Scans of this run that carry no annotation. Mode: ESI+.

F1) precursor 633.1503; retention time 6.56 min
91.0271 4
167.0348 3
207.0183 3
223.0457 12
224.0497 4
225.0276 4
225.0466 7
226.0266 3
227.0298 5
266.9839 4
283.0320 2
284.9982 11
285.9983 4
286.9929 12
299.0486 12
300.0528 7
301.0451 8
302.0494 4
341.0139 3
355.0619 11
356.0610 9
357.0590 19
358.0558 10
361.0180 7
371.0925 3
372.0963 5
373.0910 4
374.0947 4
375.0800 3
430.0844 4
437.1966 2
630.4023 4
633.1504 100

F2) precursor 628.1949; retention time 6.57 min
73.0135 13
91.0270 4
149.0227 9
167.0324 7
207.0183 6
223.0472 64
224.0479 21
225.0267 41
226.0288 10
227.0290 6
266.9860 16
267.9848 4
281.0422 11
282.0441 5
284.9977 53
285.9962 16
286.9921 11
297.0722 5
299.0507 48
300.0514 20
301.0476 11
303.0092 9
341.0081 10
355.0620 100
356.0617 39
357.0603 26
358.0620 7
359.0200 41
360.0196 18
361.0184 11
371.0940 14
372.0945 8
373.0767 5
429.0834 8
430.0837 4
625.0392 16

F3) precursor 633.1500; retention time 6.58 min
73.0125 4
91.0281 3
149.0208 6
150.0173 3
167.0310 4
208.0128 3
223.0468 14
224.0453 8
225.0326 7
226.0216 5
226.0485 3
227.0223 4
267.9854 3
268.9759 6
281.0365 5
282.0336 3
283.0436 5
284.9984 13
285.9988 8
286.9972 15
299.0480 17
300.0537 7
301.0505 14
343.0042 4
355.0597 14
356.0619 9
357.0582 31
358.0613 7
359.0212 5
360.0190 3
361.0195 6
372.0887 3
373.0897 7
431.0770 3
631.4360 3
633.1488 100

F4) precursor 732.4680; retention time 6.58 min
105.0421 1
122.0677 1
184.0529 1
194.9839 7
279.1462 1
537.4859 2
538.4932 1
600.3041 1
602.3307 1
618.3281 1
620.3451 1
644.0195 1
674.3900 1
676.4027 6
677.4064 3
678.4086 1
679.4199 1
730.4531 24
730.9299 1
732.4684 100

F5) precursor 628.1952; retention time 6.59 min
73.0142 5
91.0272 6
147.0418 4
167.0329 8
207.0124 5
223.0468 55
224.0467 9
225.0278 24
266.9857 14
268.9656 4
281.0393 16
282.0395 5
284.9971 46
285.9978 10
286.9962 8
297.0680 9
299.0500 59
300.0513 15
301.0466 7
303.0150 7
341.0066 4
342.0080 4
355.0606 100
356.0626 39
357.0592 19
358.0579 5
359.0207 26
360.0213 10
361.0186 7
371.0911 18
372.0914 6
373.0732 7
429.0820 8
430.0828 4
624.0333 5
625.0330 20

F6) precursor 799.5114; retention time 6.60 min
151.0494 6
184.0572 4
279.1445 13
280.1511 3
360.1990 4
407.2348 56
408.2357 12
409.2443 3
429.1909 5
488.2944 31
489.3008 8
490.3082 3
503.2703 3
504.2797 3
523.4528 3
577.3436 6
578.3541 11
663.4089 17
664.4109 6
739.4522 4
740.4551 3
743.4357 2
796.5150 3
799.5107 100

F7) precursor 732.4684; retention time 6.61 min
105.0425 1
122.0700 1
194.9845 4
537.4832 1
602.3338 1
620.3406 1
674.3878 2
675.3950 1
676.4044 6
677.4106 3
730.4531 26
732.4678 100

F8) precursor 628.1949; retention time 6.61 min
73.0130 11
149.0214 7
167.0340 13
203.0522 5
207.0113 7
221.0701 5
223.0473 54
224.0456 12
225.0265 37
227.0133 4
266.9848 14
268.9721 7
281.0387 14
282.0396 6
284.9978 60
285.9974 11
286.9923 10
297.0692 12
299.0490 58
300.0514 16
301.0473 15
303.0045 7
305.1271 6
311.2856 6
341.0070 14
355.0608 100
356.0608 42
357.0609 20
358.0620 7
359.0194 30
360.0228 10
371.0952 18
372.0929 7
373.0794 6
625.0333 13
625.2967 4

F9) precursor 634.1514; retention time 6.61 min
184.8682 9
223.0524 10
224.0495 10
225.0455 10
229.1391 9
284.9949 9
285.9958 8
286.9958 11
299.0475 20
300.0524 8
301.0479 14
312.1114 9
356.0626 14
357.0592 28
358.0590 22
361.0147 10
632.4868 9
634.1487 100

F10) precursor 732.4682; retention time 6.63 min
194.9835 6
537.4825 2
561.4661 1
602.3241 1
618.3308 1
674.3859 4
675.3960 2
676.4058 7
677.4042 3
730.4525 40
732.4680 100

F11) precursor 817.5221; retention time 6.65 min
236.9266 2
761.4505 4
815.5546 3
817.5203 100

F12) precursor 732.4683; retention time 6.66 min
122.0711 1
123.0940 1
194.9843 18
195.9852 1
279.1462 2
280.1521 1
537.4860 3
538.4905 1
559.4641 1
600.3170 1
602.3257 2
618.3289 2
620.3472 1
674.3940 5
675.3929 2
676.4030 8
677.4069 2
729.5372 1
730.4529 66
732.4675 100

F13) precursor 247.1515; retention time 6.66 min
70.0311 3
83.0284 5
98.0307 8
103.0254 4
107.0312 10
120.0547 20
124.0604 100
125.0632 7
148.0636 27
153.0433 3
154.0495 16
155.0542 3
165.0909 10
172.0910 4

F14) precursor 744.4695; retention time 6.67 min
194.9839 8
614.3240 1
622.0285 2
623.0457 1
688.4042 5
689.4210 2
690.4110 1
741.4615 1
744.4680 100

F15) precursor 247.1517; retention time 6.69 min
70.0303 3
83.0305 3
98.0310 6
107.0331 5
120.0537 13
124.0606 100
125.0629 5
148.0628 17
149.0648 2
153.0419 3
154.0525 10
165.0911 5

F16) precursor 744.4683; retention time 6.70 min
194.9837 6
551.4960 1
614.3329 1
622.0248 1
633.3461 1
688.4037 5
689.4083 2
690.4169 2
744.4682 100

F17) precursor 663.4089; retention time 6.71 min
279.1439 2
407.2349 1
533.2740 1
551.2812 1
607.3447 9
608.3477 3
609.3519 1
663.4086 100

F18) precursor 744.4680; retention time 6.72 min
95.0562 1
194.9843 4
195.9868 1
279.1474 1
307.0763 1
413.2601 1
551.5049 1
577.5245 1
614.3303 1
622.0266 1
632.3445 1
688.4053 5
689.4067 2
690.4208 2
691.4163 1
719.7291 1
744.4681 100

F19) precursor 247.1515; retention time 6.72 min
83.0288 5
98.0309 8
107.0315 13
120.0531 14
124.0608 100
125.0631 4
148.0637 20
153.0411 3
154.0515 11
165.0938 4
172.0908 4
189.0939 4

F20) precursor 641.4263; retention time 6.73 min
173.0382 12
187.0544 47
189.0719 37
191.0488 11
199.0561 11
205.0664 19
215.0509 77
216.0579 15
217.0693 35
219.0484 66
233.0642 99
234.0682 12
235.0795 36
243.0513 39
245.0637 19
261.0609 100
261.1326 22
262.0648 11
263.0780 69
275.1142 48
279.0744 62
283.2457 12
289.0561 18
289.1321 70
290.1339 29
307.0695 86
308.0751 15
317.1270 80
318.1329 21
325.0792 15
335.1391 31
363.2082 18
381.1454 13
391.1999 18
392.2092 12
523.4688 15

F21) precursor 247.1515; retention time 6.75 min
70.0317 2
83.0296 3
98.0289 3
107.0312 7
120.0544 19
124.0606 100
125.0635 6
148.0617 23
149.0617 3
154.0510 20
165.0922 9
189.0946 3
206.1178 3

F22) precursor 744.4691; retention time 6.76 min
194.9836 21
195.9889 3
301.1316 3
413.2632 3
552.4982 3
622.0386 5
688.4124 3
690.4345 4
744.4687 100

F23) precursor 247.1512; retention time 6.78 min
70.0332 2
83.0295 3
98.0303 4
107.0301 4
120.0541 15
121.0581 2
124.0603 100
125.0632 7
148.0635 25
149.0654 4
153.0437 3
154.0506 9
165.0933 4

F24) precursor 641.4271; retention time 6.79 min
161.0750 6
173.0386 14
175.0535 8
187.0560 21
205.0673 8
215.0537 63
216.0559 6
217.0679 11
219.0478 9
233.0654 28
234.0670 5
235.0809 11
243.0475 24
244.0533 5
247.1177 7
261.0611 30
261.1348 17
262.1355 7
263.0746 12
275.1154 13
279.0734 11
283.2520 8
289.1310 100
290.1342 9
307.0709 27
307.1432 10
311.2862 5
317.1283 40
318.1310 9
335.1396 18
363.2057 16
391.2032 22
392.2097 10
523.4709 21
524.4738 5
545.4445 9

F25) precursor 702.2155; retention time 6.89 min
73.0128 9
149.0211 9
167.0349 10
194.9830 34
207.0150 4
223.0464 36
224.0492 10
225.0266 20
266.9829 5
281.0394 15
284.9979 34
285.9980 8
286.9911 6
297.0687 11
299.0508 50
300.0508 12
301.0500 6
303.0094 6
341.0092 17
342.0139 4
355.0603 100
356.0610 41
357.0591 12
359.0194 41
360.0214 15
361.0170 10
362.0218 4
371.0943 17
372.0916 8
373.0776 6
429.0832 18
430.0837 9
431.0784 4
445.1142 7
447.1116 4
510.4625 3

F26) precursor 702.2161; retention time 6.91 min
73.0133 10
149.0224 6
167.0347 7
194.9838 22
223.0479 47
224.0479 10
225.0272 21
226.0260 4
239.0769 5
266.9870 10
281.0380 15
282.0360 4
284.9969 32
285.9952 11
286.9964 3
297.0721 9
299.0486 57
300.0529 16
301.0488 7
303.0094 4
341.0070 10
342.0099 5
355.0607 100
356.0614 44
357.0571 18
358.0625 5
359.0209 48
360.0199 15
361.0145 9
371.0932 21
372.0946 8
373.0760 6
429.0834 19
430.0826 10
431.0799 7
445.1140 4

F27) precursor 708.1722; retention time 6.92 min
123.0913 2
137.1067 3
194.9839 4
223.0478 8
224.0493 5
225.0309 3
285.0005 3
285.9968 4
286.9953 5
287.9903 2
299.0517 5
299.2448 8
300.0538 6
301.0522 9
302.0504 4
313.2654 3
343.0011 3
355.0588 5
356.0617 9
357.0592 14
358.0601 12
359.0178 8
360.0196 6
361.0212 12
362.0177 4
363.0165 3
372.0940 3
373.0865 2
430.0816 5
431.0775 4
432.0852 4
523.4722 4
537.4860 42
538.4931 20
539.4957 6
708.1713 100

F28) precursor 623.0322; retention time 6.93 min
125.9664 4
269.9236 5
274.9194 4
287.9363 4
289.9303 7
290.9158 4
291.9258 4
309.9404 4
311.9361 4
329.9472 5
331.9438 13
333.9402 4
351.9514 10
352.9362 4
353.9462 5
373.9573 5
393.9637 28
395.9593 5
413.9703 18
415.9663 14
455.9826 22
457.9782 6
475.9892 24
477.9847 40
478.9846 4
540.0043 100
541.0065 9
558.0154 33
623.0320 75

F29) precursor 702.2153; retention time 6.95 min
73.0132 7
91.0280 7
149.0215 11
167.0346 12
194.9837 49
223.0453 42
224.0491 9
225.0263 21
226.0264 5
266.9885 6
281.0393 13
284.9972 44
285.9976 14
297.0690 15
299.0500 68
300.0461 6
301.0466 15
303.0089 6
341.0087 17
342.0068 6
355.0609 100
356.0612 36
357.0594 20
358.0587 7
359.0192 63
360.0220 21
361.0191 15
371.0919 23
372.0950 12
373.0837 6
374.0828 5
415.0381 6
429.0824 16
431.0829 6
445.1158 10
509.4489 9

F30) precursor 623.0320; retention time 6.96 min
125.9650 4
269.9229 5
287.9342 4
289.9313 9
290.9157 6
291.9267 5
311.9369 4
329.9492 5
331.9430 12
333.9395 4
351.9513 9
353.9480 5
373.9560 5
393.9627 26
395.9595 5
413.9699 15
415.9659 15
455.9819 20
457.9787 8
475.9894 23
477.9854 41
478.9874 4
540.0041 100
541.0071 9
558.0143 33
623.0314 78

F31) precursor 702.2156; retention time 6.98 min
97.0727 5
147.0418 8
149.0217 10
162.8865 5
167.0343 11
194.9833 100
223.0461 31
224.0477 8
225.0267 13
266.9845 8
281.0387 16
284.9961 24
285.9949 5
299.0493 42
299.2553 6
300.0498 16
301.0524 9
341.0108 11
355.0589 56
356.0594 24
359.0233 25
360.0221 10
361.0183 9
371.0907 8
372.0929 8
429.0825 16
430.0802 12
431.0765 6
509.4541 21
510.4617 11
531.4356 11
699.4886 5

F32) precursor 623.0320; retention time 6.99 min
125.9660 5
269.9236 6
287.9346 5
289.9309 7
290.9153 5
291.9255 4
309.9402 3
329.9478 5
331.9436 13
333.9384 4
351.9503 11
353.9454 5
373.9576 5
393.9625 26
395.9594 4
411.9749 4
413.9700 17
415.9649 14
455.9821 21
457.9794 6
475.9897 24
477.9850 40
478.9807 4
540.0035 100
541.0076 10
558.0146 35
623.0314 82

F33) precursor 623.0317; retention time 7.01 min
125.9657 4
269.9236 5
274.9193 4
287.9348 5
289.9310 8
290.9149 5
291.9265 5
309.9408 3
311.9373 5
329.9488 4
331.9435 13
333.9396 4
351.9518 9
353.9476 6
373.9557 5
393.9634 26
395.9588 5
413.9696 16
415.9659 16
455.9818 21
457.9790 6
475.9903 24
477.9851 41
478.9831 4
540.0041 100
541.0070 9
558.0147 33
623.0311 82

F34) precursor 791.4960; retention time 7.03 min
171.0406 1
551.5052 1
661.3470 1
735.4312 6
736.4346 2
791.4946 100

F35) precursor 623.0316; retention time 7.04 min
125.9657 4
269.9239 4
287.9362 4
289.9316 7
290.9157 5
291.9266 4
311.9357 4
329.9490 4
331.9439 13
333.9389 4
351.9518 10
352.9348 3
353.9478 5
373.9573 5
391.9706 3
393.9634 25
395.9604 4
413.9702 17
415.9671 14
455.9816 21
457.9788 6
475.9903 21
477.9852 38
478.9840 3
540.0042 100
541.0063 8
558.0154 35
623.0314 74

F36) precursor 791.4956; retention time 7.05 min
661.3564 1
679.3634 1
735.4317 6
736.4382 2
737.4368 1
791.4953 100

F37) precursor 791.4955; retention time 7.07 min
551.5005 1
661.3555 1
735.4337 5
736.4392 2
737.4437 1
791.4956 100

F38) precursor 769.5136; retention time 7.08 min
181.0291 11
241.0728 14
259.0795 12
269.0682 40
270.0707 12
271.0795 8
287.0799 45
289.0945 17
305.0920 16
315.0748 71
316.0788 19
317.0910 9
333.0861 100
334.0909 25
343.1451 41
351.0983 55
361.0825 14
361.1608 14
371.1414 44
372.1407 11
379.0956 48
380.0967 10
389.1532 53
389.2257 10
390.1567 13
391.1613 8
407.1654 16
417.2174 22
418.2224 9
435.1593 16
436.1704 8
445.2180 41
446.2183 26
463.2267 13
491.2905 8
519.2941 11

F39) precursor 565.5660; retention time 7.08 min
281.2819 13
282.2663 100
283.2694 23
284.2754 5
299.2932 18
300.2950 3
309.3149 13
310.3000 86
311.3036 23
312.3082 4
327.3259 11
565.5725 1

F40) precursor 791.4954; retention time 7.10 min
661.3596 1
679.3657 1
735.4306 5
736.4348 2
737.4415 1
791.4953 100

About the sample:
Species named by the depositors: Skin microbe isolates
Instrument: impact HD
Preparation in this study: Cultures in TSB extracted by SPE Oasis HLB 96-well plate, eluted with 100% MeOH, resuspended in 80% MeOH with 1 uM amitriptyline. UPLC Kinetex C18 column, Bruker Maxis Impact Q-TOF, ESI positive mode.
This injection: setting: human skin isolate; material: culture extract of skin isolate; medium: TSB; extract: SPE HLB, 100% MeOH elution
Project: Human Skin Microbiome Isolates
Tags: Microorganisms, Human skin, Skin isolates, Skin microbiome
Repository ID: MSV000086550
